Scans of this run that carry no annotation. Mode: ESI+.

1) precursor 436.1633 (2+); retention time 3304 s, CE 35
130.0310	0.03;
179.0662	0.03;
308.1008	0.15;
320.2014	0.05;
362.7513	1.00;
371.7516	0.20;
398.6553	0.09;
417.2688	0.08;
418.3004	0.03;
427.4385	0.09;
564.2599	0.08;
590.2524	0.04;
595.3585	0.03;
719.2974	0.04

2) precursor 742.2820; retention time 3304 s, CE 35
418.2767	0.03;
577.3632	0.07;
578.3719	0.34;
579.3845	0.11;
595.5158	0.08;
596.3878	0.23;
597.3111	0.08;
614.3585	0.04;
632.2514	0.04;
650.3607	0.06;
707.3273	0.49;
708.3541	0.18;
725.2869	1.00;
726.2982	0.36

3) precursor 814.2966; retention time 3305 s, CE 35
435.2007	0.03;
540.2604	0.03;
592.3544	0.08;
593.3823	0.04;
610.3242	0.15;
649.3710	0.08;
650.3500	0.05;
667.3179	0.57;
668.3159	0.03;
685.2704	1.00;
721.3860	0.04;
739.2269	0.09;
795.3855	0.05;
796.3718	0.53

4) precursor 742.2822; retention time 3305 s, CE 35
450.3248	0.03;
577.4518	0.12;
578.3729	0.29;
579.3654	0.15;
595.4464	0.08;
596.3772	0.28;
597.4217	0.12;
614.3444	0.05;
632.4550	0.03;
650.3790	0.06;
707.3295	0.52;
708.4337	0.25;
725.2869	1.00;
726.2841	0.46

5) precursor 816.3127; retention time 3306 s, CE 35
612.2902	0.02;
651.4201	0.03;
668.4741	0.06;
669.4789	0.18;
685.3764	0.02;
686.3232	0.09;
687.4048	0.19;
780.3894	0.05;
798.3718	1.00

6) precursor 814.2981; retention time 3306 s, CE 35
541.3983	0.03;
564.3444	0.03;
592.2916	0.08;
593.3208	0.03;
610.2348	0.19;
649.4144	0.05;
650.4281	0.04;
667.3312	0.65;
668.3560	0.03;
685.3798	1.00;
721.4122	0.04;
739.3585	0.09;
795.6024	0.06;
796.4801	0.62

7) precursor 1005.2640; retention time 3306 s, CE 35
519.1176	0.16;
975.1852	1.00;
976.2314	0.10;
987.2528	0.10

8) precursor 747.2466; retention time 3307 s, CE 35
271.0720	1.00;
313.2921	0.03;
433.1065	0.57;
575.2685	0.02;
581.4968	0.03;
585.3620	0.18;
599.3615	0.06;
600.4974	0.03;
615.2438	0.03;
710.3119	0.06;
728.4244	0.11;
729.4362	0.06

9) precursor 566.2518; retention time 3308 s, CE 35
271.1239	0.03;
272.1783	0.02;
370.2988	0.02;
388.3002	1.00;
491.3164	0.02;
548.3862	0.03

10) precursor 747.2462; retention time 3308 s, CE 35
271.1382	1.00;
313.1244	0.03;
433.1140	0.65;
567.3185	0.03;
575.5735	0.02;
580.8088	0.02;
581.5731	0.03;
585.2668	0.14;
599.3786	0.06;
600.3405	0.03;
710.3585	0.09;
728.2973	0.14;
729.4786	0.05

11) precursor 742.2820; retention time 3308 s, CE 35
577.5310	0.11;
578.3785	0.34;
579.4544	0.16;
595.3245	0.07;
596.3425	0.28;
597.3942	0.12;
614.3613	0.04;
632.3486	0.05;
650.3493	0.04;
651.4854	0.03;
707.3614	0.52;
708.3539	0.22;
725.3279	1.00;
726.4164	0.44

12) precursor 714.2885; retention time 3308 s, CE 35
549.3121	0.03;
567.2904	1.00;
585.3766	0.05;
639.4164	0.17;
696.4069	0.06

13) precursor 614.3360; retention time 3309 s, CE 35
306.1531	0.14;
431.1192	0.07;
449.2584	0.09;
467.4255	0.08;
485.4211	0.13;
521.3359	0.07;
538.3382	0.07;
553.4467	0.08;
581.3771	0.24;
582.4119	0.11;
591.6764	0.09;
595.5468	0.36;
596.3427	1.00;
597.2807	0.10

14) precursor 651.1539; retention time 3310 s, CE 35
271.0966	1.00;
403.1716	0.03;
433.1647	0.05;
445.4023	0.06;
475.2203	0.03;
519.1742	0.59;
565.2026	0.04;
632.2926	0.02

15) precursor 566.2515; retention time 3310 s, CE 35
271.0675	0.05;
272.1484	0.03;
370.3831	0.02;
388.3210	1.00;
548.5347	0.05

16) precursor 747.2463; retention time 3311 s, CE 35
271.0844	1.00;
272.1511	0.31;
433.1426	0.58;
434.2286	0.29;
575.3644	0.04;
585.3110	0.15;
586.2435	0.12;
600.5608	0.02;
729.2958	0.07;
730.4228	0.02

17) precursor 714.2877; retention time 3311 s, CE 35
567.3231	1.00;
585.3359	0.06;
639.5347	0.13;
696.2595	0.06

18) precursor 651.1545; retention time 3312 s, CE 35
271.1721	1.00;
433.2249	0.04;
445.4121	0.04;
475.2983	0.04;
519.1801	0.67;
565.1247	0.05;
632.3428	0.03;
633.3445	0.03

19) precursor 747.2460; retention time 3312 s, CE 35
271.0564	1.00;
272.1659	0.24;
313.1922	0.03;
433.1422	0.60;
434.1667	0.22;
575.4139	0.02;
585.2947	0.16;
586.3159	0.09;
729.2565	0.03;
730.3702	0.03

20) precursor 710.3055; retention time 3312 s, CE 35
305.2689	0.19;
307.3276	0.07;
333.1933	0.53;
403.3726	0.08;
546.3321	0.18;
563.3133	1.00;
564.3865	0.07;
580.6055	0.08;
581.4097	0.51;
617.3812	0.11;
635.4548	0.34;
666.4951	0.06;
692.3925	0.25;
693.3969	0.07

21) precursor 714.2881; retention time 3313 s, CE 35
567.3174	1.00;
585.1843	0.05;
639.4675	0.18;
696.4259	0.04

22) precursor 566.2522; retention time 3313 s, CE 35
271.0636	0.05;
272.0692	0.04;
388.3013	1.00;
434.1910	0.03;
548.3517	0.06

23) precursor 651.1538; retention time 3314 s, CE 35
271.0695	1.00;
403.1898	0.03;
433.1901	0.05;
445.4282	0.04;
475.2838	0.03;
519.2422	0.60;
565.3069	0.04;
633.3275	0.03

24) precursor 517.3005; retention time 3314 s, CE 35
339.3480	0.02;
356.3557	0.04;
371.3296	0.04;
388.3520	1.00;
485.4049	0.02;
499.3336	0.06;
500.4849	0.16

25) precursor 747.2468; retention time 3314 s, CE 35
271.1321	1.00;
272.1096	0.25;
433.0963	0.48;
434.1699	0.25;
585.2056	0.09;
586.2922	0.07;
730.2523	0.03

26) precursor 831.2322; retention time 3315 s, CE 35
271.1603	0.80;
277.1443	0.03;
313.1387	0.05;
433.2407	0.06;
475.2024	0.03;
501.2884	0.03;
519.1418	1.00;
561.2534	0.03;
583.3531	0.05;
651.2530	0.03;
745.1176	0.04;
812.3583	0.02;
813.3207	0.08

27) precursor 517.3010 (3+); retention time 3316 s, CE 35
339.2277	0.03;
356.3961	0.05;
371.3578	0.04;
388.3254	1.00;
499.4461	0.06;
500.3920	0.13

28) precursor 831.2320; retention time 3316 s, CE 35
271.1559	0.77;
277.1472	0.03;
313.2085	0.03;
433.1826	0.13;
475.0748	0.03;
501.1797	0.03;
519.2083	1.00;
561.1089	0.04;
583.1517	0.06;
651.2784	0.03;
745.2003	0.03;
798.3524	0.03;
812.3820	0.04;
813.2817	0.05

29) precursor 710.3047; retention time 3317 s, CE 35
305.2787	0.17;
307.2637	0.06;
333.2604	0.44;
385.2630	0.08;
403.3649	0.09;
436.1514	0.06;
546.3436	0.18;
563.2524	1.00;
581.2399	0.68;
583.4449	0.05;
617.3056	0.09;
635.3469	0.40;
691.7469	0.07;
692.4093	0.18

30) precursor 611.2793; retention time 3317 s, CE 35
561.2861	0.14;
579.3106	1.00;
593.3369	0.05

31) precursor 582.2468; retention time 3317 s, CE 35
257.1627	0.05;
299.2413	0.04;
409.2305	0.10;
410.1011	0.04;
427.2249	0.27;
428.3646	0.06;
434.7322	0.04;
435.3569	0.12;
453.2509	0.13;
489.2975	0.06;
507.3790	0.04;
520.3481	0.08;
563.9025	0.48;
564.5047	1.00

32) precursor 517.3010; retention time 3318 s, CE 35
339.2775	0.03;
356.3883	0.05;
371.3466	0.04;
388.3412	1.00;
450.3310	0.02;
485.3631	0.02;
499.3382	0.06;
500.3713	0.14

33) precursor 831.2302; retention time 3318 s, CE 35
271.1544	0.82;
277.0200	0.02;
313.1957	0.03;
403.3552	0.02;
433.1726	0.07;
475.1246	0.03;
519.1693	1.00;
561.3096	0.03;
583.2529	0.08;
651.1865	0.03;
745.3292	0.05;
798.4221	0.03;
812.3613	0.03;
813.3610	0.06

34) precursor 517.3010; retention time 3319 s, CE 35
339.3357	0.03;
356.3548	0.04;
371.3899	0.04;
388.3707	1.00;
389.3685	0.36;
485.3575	0.03;
499.4764	0.05;
500.4005	0.13;
501.4332	0.06

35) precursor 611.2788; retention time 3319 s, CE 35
561.3203	0.14;
579.2714	1.00;
593.4408	0.04

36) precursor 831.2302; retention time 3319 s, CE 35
271.0998	0.84;
272.0483	0.11;
277.0527	0.02;
313.1619	0.03;
433.0659	0.07;
434.1093	0.03;
475.1225	0.04;
519.1675	1.00;
520.1873	0.27;
561.2726	0.03;
583.3044	0.07;
745.1658	0.04;
813.2947	0.02;
814.4055	0.03

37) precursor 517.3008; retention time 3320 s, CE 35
339.2689	0.02;
356.3063	0.05;
357.3759	0.02;
371.3354	0.04;
388.3694	1.00;
389.3674	0.43;
499.4606	0.05;
500.4245	0.16;
501.4462	0.08

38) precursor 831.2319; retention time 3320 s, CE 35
271.0850	0.72;
272.1183	0.11;
313.1457	0.04;
433.2197	0.07;
475.1197	0.03;
519.1789	1.00;
520.2827	0.22;
583.3262	0.06;
584.3160	0.03;
651.2036	0.03;
745.0969	0.03;
813.4243	0.04;
814.4949	0.03

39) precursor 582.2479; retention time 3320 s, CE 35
257.1357	0.04;
409.2062	0.07;
410.2148	0.03;
417.4188	0.03;
427.1946	0.28;
428.2056	0.06;
435.2417	0.12;
452.4195	0.03;
453.3392	0.08;
507.4130	0.04;
519.7236	0.03;
520.4304	0.12;
537.5434	0.02;
564.1951	1.00

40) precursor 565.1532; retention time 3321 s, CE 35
271.0592	1.00;
346.4261	0.03;
403.2447	0.03;
433.1646	0.43;
435.2043	0.04;
505.3959	0.02;
546.3357	0.04;
547.2576	0.07;
548.4394	0.04

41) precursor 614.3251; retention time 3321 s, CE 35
306.1882	0.09;
453.2887	0.09;
467.3151	0.22;
484.5266	0.16;
485.2444	0.15;
563.4462	0.12;
564.4028	0.14;
579.2357	0.08;
580.5319	0.18;
581.3455	1.00;
582.3266	0.40;
595.2965	0.17;
596.3889	0.88;
604.2947	0.10

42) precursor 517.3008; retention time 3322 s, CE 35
339.2738	0.02;
356.3219	0.04;
371.3110	0.04;
388.3367	1.00;
389.3361	0.31;
468.3661	0.02;
485.4042	0.02;
499.3826	0.05;
500.3712	0.15;
501.4582	0.05

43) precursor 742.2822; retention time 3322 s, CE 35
416.2430	0.04;
417.2047	0.06;
492.2061	0.04;
577.3406	0.44;
594.7275	0.10;
595.3979	0.36;
612.2563	0.08;
613.3391	0.10;
631.4202	0.06;
649.2848	0.09;
667.3030	0.05;
706.4020	0.55;
723.4160	0.13;
724.3406	1.00

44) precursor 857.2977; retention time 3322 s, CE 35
549.2577	0.38;
550.3948	0.28;
581.5305	0.38;
694.3400	0.44;
709.1083	0.41;
710.4188	0.46;
727.4852	0.40;
728.4240	0.90;
779.4446	0.19;
787.8214	0.22;
792.5317	0.32;
835.5638	0.22;
838.7842	0.48;
839.4083	1.00

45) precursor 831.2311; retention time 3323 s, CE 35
271.0811	0.84;
272.1469	0.12;
313.1454	0.04;
433.0732	0.06;
475.1832	0.03;
501.2316	0.03;
519.1816	1.00;
520.2853	0.24;
561.2670	0.03;
583.2569	0.05;
651.1981	0.04;
745.2271	0.05;
813.3482	0.06;
814.4672	0.03

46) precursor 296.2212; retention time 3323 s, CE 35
141.9968	0.10;
177.1054	0.03;
195.1793	0.11;
254.9189	0.02;
268.2684	0.02;
278.1079	1.00;
279.0954	0.06

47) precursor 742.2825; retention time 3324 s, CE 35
416.3466	0.07;
417.3873	0.06;
492.2540	0.06;
577.3697	0.42;
594.3274	0.06;
595.3179	0.37;
612.3463	0.13;
613.3969	0.07;
631.3900	0.05;
649.3358	0.07;
667.3319	0.08;
706.3115	0.61;
723.5862	0.20;
724.3660	1.00

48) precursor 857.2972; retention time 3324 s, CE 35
533.2184	0.15;
550.2292	0.22;
581.5044	0.23;
599.4144	0.16;
710.1147	0.29;
713.1595	0.17;
728.3035	1.00;
729.5211	0.20;
814.3890	0.18;
815.8434	0.22;
821.5353	0.17;
836.1704	0.18;
839.4352	0.32;
840.5386	0.38

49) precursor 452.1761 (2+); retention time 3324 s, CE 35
306.2422	0.03;
308.1111	0.04;
371.7595	0.20;
378.8058	0.09;
387.6497	0.11;
398.7083	0.03;
414.8474	0.04;
427.4980	0.02;
433.3380	0.04;
434.3332	0.17;
436.2447	1.00;
443.3905	0.04;
596.3589	0.02;
719.2779	0.03

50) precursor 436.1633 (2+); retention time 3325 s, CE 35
308.1122	0.17;
320.2182	0.06;
362.7389	1.00;
371.7360	0.37;
392.2574	0.03;
398.8642	0.19;
400.3377	0.15;
417.3103	0.18;
418.2943	0.22;
427.1436	0.16;
564.2624	0.10;
590.2968	0.05;
595.3997	0.05;
742.1953	0.04

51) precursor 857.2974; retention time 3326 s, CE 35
550.4045	0.26;
562.8916	0.17;
584.4666	0.50;
636.8344	0.18;
667.2315	0.18;
710.3444	0.77;
711.5505	0.35;
727.5180	0.18;
728.4460	0.59;
729.4507	0.42;
821.4504	0.26;
827.2956	0.39;
839.4687	1.00;
840.5839	0.21

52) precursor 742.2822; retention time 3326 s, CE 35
416.3945	0.08;
417.3671	0.07;
449.2498	0.03;
577.3864	0.34;
594.5179	0.09;
595.3920	0.25;
612.3481	0.13;
613.3402	0.10;
631.3287	0.03;
649.3400	0.05;
667.6080	0.04;
688.4189	0.03;
706.3066	0.50;
724.2158	1.00

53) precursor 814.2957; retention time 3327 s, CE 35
411.1488	0.05;
564.2468	0.03;
582.3073	0.03;
592.3115	0.15;
593.2173	0.03;
609.8194	0.05;
610.4699	0.11;
649.4609	0.10;
667.3329	0.77;
685.3468	1.00;
721.4291	0.05;
739.4119	0.05;
778.2897	0.10;
796.3214	0.70

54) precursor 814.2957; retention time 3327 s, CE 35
594.3106	0.03;
651.5014	0.03;
668.2878	0.05;
669.3784	0.32;
686.3317	0.08;
687.3694	0.20;
780.4183	0.05;
797.5001	0.13;
798.4190	1.00

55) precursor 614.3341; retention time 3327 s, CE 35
436.2400	0.07;
467.4298	0.21;
485.2444	0.08;
539.2797	0.07;
563.3338	0.13;
564.2149	0.12;
568.0300	0.09;
578.4802	0.10;
580.7211	0.12;
581.4720	0.54;
582.3936	0.30;
591.9925	0.08;
595.5950	0.40;
596.4795	1.00

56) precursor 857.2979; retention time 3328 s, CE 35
325.3328	0.29;
337.1892	0.20;
489.3038	0.17;
519.3564	0.38;
599.6395	0.26;
710.4865	0.40;
728.3392	1.00;
729.3892	0.44;
809.0644	0.15;
814.1993	0.15;
822.4831	0.17;
826.6290	0.19;
839.3620	0.98;
840.3903	0.26

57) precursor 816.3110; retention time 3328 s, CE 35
594.3655	0.02;
651.4088	0.05;
668.5679	0.08;
669.4617	0.32;
686.3550	0.07;
687.3840	0.19;
741.1225	0.02;
780.4724	0.04;
797.8173	0.22;
798.4424	1.00

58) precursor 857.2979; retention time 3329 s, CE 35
519.3115	0.26;
551.5205	0.37;
567.7906	0.20;
585.2624	0.28;
675.5226	0.24;
711.4841	0.38;
712.3089	0.45;
720.4103	0.21;
729.2621	0.50;
780.0895	0.32;
797.5836	0.38;
826.9808	0.44;
840.4547	1.00;
841.3370	0.83

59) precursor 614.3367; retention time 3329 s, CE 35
441.4843	0.07;
467.2749	0.61;
485.3911	0.10;
539.1214	0.13;
540.7215	0.09;
563.8437	0.21;
568.1187	0.11;
569.3762	0.14;
581.3054	0.76;
582.1601	0.22;
583.1779	0.07;
595.6764	0.70;
596.3587	1.00;
597.0995	0.08

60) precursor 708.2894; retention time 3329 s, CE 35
239.1136	0.08;
272.2599	0.03;
341.3253	0.09;
349.3387	0.07;
401.3340	1.00;
452.3357	0.05;
498.4547	0.04;
535.3842	0.06;
561.3120	0.28;
579.3715	0.98;
581.2928	0.12;
633.3890	0.14;
664.4107	0.08;
690.4008	0.19

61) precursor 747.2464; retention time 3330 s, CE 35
271.1111	1.00;
433.1196	0.51;
585.3212	0.11;
728.2929	0.03;
729.3410	0.02

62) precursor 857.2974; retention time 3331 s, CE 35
271.1705	0.41;
534.2198	0.37;
582.3682	0.35;
637.6428	0.44;
711.4250	0.45;
712.2230	0.35;
729.4199	0.98;
730.4283	0.61;
765.7854	0.43;
779.2984	0.42;
815.5582	0.33;
818.1801	0.41;
840.3472	0.98;
841.3497	1.00

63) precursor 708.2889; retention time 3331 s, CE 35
272.1631	0.06;
341.3248	0.10;
349.0284	0.05;
367.1804	0.08;
401.2596	1.00;
435.2121	0.05;
452.3613	0.06;
535.3560	0.06;
561.4070	0.22;
579.3266	0.91;
581.3723	0.10;
633.4242	0.17;
664.4983	0.11;
690.4278	0.14

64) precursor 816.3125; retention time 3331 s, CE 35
668.5092	0.08;
669.4109	0.29;
685.2895	0.02;
686.3313	0.10;
687.3212	0.21;
780.4595	0.05;
797.3144	0.10;
798.4879	1.00

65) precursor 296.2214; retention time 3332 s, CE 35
142.0342	0.08;
177.1509	0.03;
195.1481	0.11;
278.1298	1.00;
279.1757	0.04

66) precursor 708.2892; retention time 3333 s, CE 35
239.1709	0.05;
272.3213	0.04;
341.1848	0.09;
349.2503	0.07;
384.1667	0.04;
401.2682	0.95;
435.4273	0.04;
452.2924	0.06;
561.3523	0.27;
579.4360	1.00;
581.3513	0.16;
633.4693	0.20;
664.4700	0.12;
690.3995	0.17

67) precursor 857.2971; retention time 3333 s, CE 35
271.1997	0.25;
338.3543	0.26;
356.2498	0.21;
490.5016	0.36;
519.2702	0.36;
585.4567	0.25;
652.4258	0.24;
668.4446	0.28;
711.1356	0.52;
728.6253	0.35;
729.6484	0.30;
768.1311	0.25;
840.6031	1.00;
841.5084	0.32

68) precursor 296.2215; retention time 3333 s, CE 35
142.0928	0.11;
177.0302	0.02;
195.0879	0.11;
213.2497	0.02;
254.8751	0.03;
278.1331	1.00;
279.2402	0.02

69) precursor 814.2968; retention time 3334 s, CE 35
541.5257	0.04;
574.2619	0.04;
591.6462	0.04;
592.2895	0.11;
610.2637	0.09;
649.2921	0.11;
650.3836	0.05;
666.7775	0.09;
667.4197	0.69;
684.6740	0.11;
685.4285	0.99;
721.4485	0.06;
778.3340	0.09;
796.3138	1.00

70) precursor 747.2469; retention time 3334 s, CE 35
271.0861	1.00;
433.1467	0.53;
585.3008	0.10

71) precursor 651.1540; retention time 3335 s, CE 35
271.0760	1.00;
403.2555	0.03;
433.1943	0.05;
475.1945	0.03;
519.1640	0.61;
565.2434	0.05;
632.3447	0.10;
633.2496	0.02

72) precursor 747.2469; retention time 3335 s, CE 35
271.0508	1.00;
272.0558	0.39;
433.1274	0.46;
434.1735	0.26;
585.4078	0.06;
586.3826	0.07;
730.0610	0.04

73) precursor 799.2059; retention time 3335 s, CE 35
271.1494	1.00;
323.2032	0.17;
403.9752	0.15;
433.2175	0.49;
594.2104	0.27;
617.2580	0.19;
651.3630	0.51;
652.4067	0.14;
669.2841	0.84;
670.3494	0.20;
723.3307	0.20;
754.3123	0.26;
780.3359	0.78;
781.4181	0.35

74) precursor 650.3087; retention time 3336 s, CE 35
467.1691	0.06;
468.2622	0.07;
496.4657	0.06;
502.8935	0.08;
521.3232	0.18;
577.4009	0.07;
584.5114	0.07;
585.1815	0.08;
589.8281	0.09;
605.4559	0.05;
619.3819	0.15;
631.6183	0.26;
632.4314	1.00;
640.4304	0.06

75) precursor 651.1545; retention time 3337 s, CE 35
271.0698	1.00;
403.0826	0.03;
433.2413	0.05;
475.2382	0.03;
519.1525	0.62;
565.1821	0.05;
632.3150	0.15

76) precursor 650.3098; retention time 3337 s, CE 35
476.2771	0.04;
487.3189	0.05;
503.4170	0.08;
520.6804	0.05;
521.4390	0.14;
549.5070	0.04;
576.6832	0.05;
587.2264	0.05;
604.6542	0.04;
605.2834	0.06;
613.5606	0.05;
629.3126	0.04;
631.7159	0.30;
632.3939	1.00

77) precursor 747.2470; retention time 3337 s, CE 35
271.0652	1.00;
272.0735	0.40;
313.3040	0.02;
415.1943	0.02;
433.1213	0.44;
434.0974	0.27;
585.1780	0.05;
586.3231	0.07;
729.4892	0.03;
730.4926	0.03

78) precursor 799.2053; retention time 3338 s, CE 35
235.1399	0.17;
271.1084	1.00;
303.1998	0.16;
323.0458	0.17;
349.1615	0.13;
433.0869	0.39;
576.3376	0.14;
594.1797	0.14;
651.3486	0.67;
652.4378	0.14;
669.2552	0.59;
754.3332	0.25;
780.4090	0.86;
781.4543	0.41

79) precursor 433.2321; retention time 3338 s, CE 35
271.1426	0.02;
304.2482	0.27;
416.2893	1.00;
417.3445	0.04

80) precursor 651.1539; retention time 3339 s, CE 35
271.0838	1.00;
403.1912	0.02;
433.2605	0.06;
475.1214	0.03;
519.1797	0.63;
565.1107	0.05;
632.3124	0.19

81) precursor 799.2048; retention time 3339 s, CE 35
235.0444	0.22;
271.0994	0.93;
323.0876	0.16;
433.1847	0.37;
594.2927	0.18;
617.2589	0.15;
651.3297	0.67;
652.4322	0.23;
669.3191	0.82;
670.3408	0.14;
723.3050	0.19;
754.3882	0.28;
780.3340	1.00;
781.2477	0.30

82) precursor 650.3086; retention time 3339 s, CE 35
304.9973	0.03;
469.2310	0.04;
473.7255	0.04;
487.1841	0.08;
496.1509	0.04;
503.2986	0.09;
521.4573	0.13;
559.4393	0.04;
584.3449	0.04;
605.3356	0.05;
623.3052	0.03;
631.5266	0.17;
632.3437	1.00;
633.5582	0.05

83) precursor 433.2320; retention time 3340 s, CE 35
304.2629	0.28;
416.3069	1.00;
417.3317	0.03

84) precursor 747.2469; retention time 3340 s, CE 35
271.0858	1.00;
272.1574	0.51;
433.1159	0.53;
434.1710	0.31;
585.2449	0.08;
586.2641	0.13;
729.5507	0.04;
730.4158	0.06

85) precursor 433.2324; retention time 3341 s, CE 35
304.2178	0.29;
416.2981	1.00;
417.4043	0.04

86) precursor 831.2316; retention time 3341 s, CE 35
271.0569	1.00;
313.2154	0.03;
433.1542	0.06;
475.2189	0.03;
519.1497	0.86;
520.2389	0.03;
547.2486	0.06;
565.1660	0.05;
583.2319	0.11;
701.3962	0.03;
745.0803	0.04;
795.2592	0.05;
812.4060	0.10;
813.3344	0.17

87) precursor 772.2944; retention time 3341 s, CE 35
271.1425	0.04;
447.2406	0.04;
589.3900	0.14;
602.3676	0.05;
607.3242	0.16;
611.3334	0.03;
625.4056	0.20;
643.3465	0.21;
697.3852	0.06;
718.3360	0.29;
722.4370	0.04;
736.2929	0.85;
740.3267	0.08;
754.2318	1.00

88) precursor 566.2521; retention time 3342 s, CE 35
178.9977	0.04;
271.0785	0.13;
272.0882	0.11;
308.2294	0.03;
388.2868	0.18;
401.2371	0.11;
419.2767	1.00;
433.2320	0.03;
434.2704	0.07;
437.3176	0.11;
491.3287	0.11;
548.3190	0.10

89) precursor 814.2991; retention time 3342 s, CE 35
377.2516	0.04;
411.2054	0.04;
574.2600	0.05;
592.4130	0.06;
610.3295	0.19;
649.2786	0.17;
650.3890	0.06;
667.3306	0.70;
684.6085	0.10;
685.3715	0.75;
721.2685	0.08;
738.9811	0.05;
778.3821	0.08;
796.2412	1.00

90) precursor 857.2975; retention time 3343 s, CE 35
283.2369	0.55;
477.2647	0.51;
483.2653	0.31;
576.7103	0.40;
581.1990	0.89;
613.3271	0.34;
707.2659	0.34;
710.4211	0.93;
725.2836	0.73;
727.5389	0.48;
728.2941	0.61;
809.4990	0.38;
838.4492	0.58;
839.4202	1.00

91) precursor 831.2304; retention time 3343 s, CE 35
271.0439	1.00;
313.1708	0.04;
433.2249	0.07;
501.0450	0.03;
519.2508	0.87;
547.3122	0.07;
565.3442	0.11;
583.3577	0.10;
683.3387	0.03;
745.1960	0.05;
777.2083	0.03;
795.4102	0.05;
812.4961	0.07;
813.3027	0.17

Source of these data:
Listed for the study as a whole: Petroselinum crispum, blank sample
MS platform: LTQ-FT (Thermo Fisher Scientific)
Sample: treatment: cultivation shelf grown; cultivar: Paramount; tissue: root; organism: Petroselinum crispum
Title: LC-MS analysis of parsley
Accession: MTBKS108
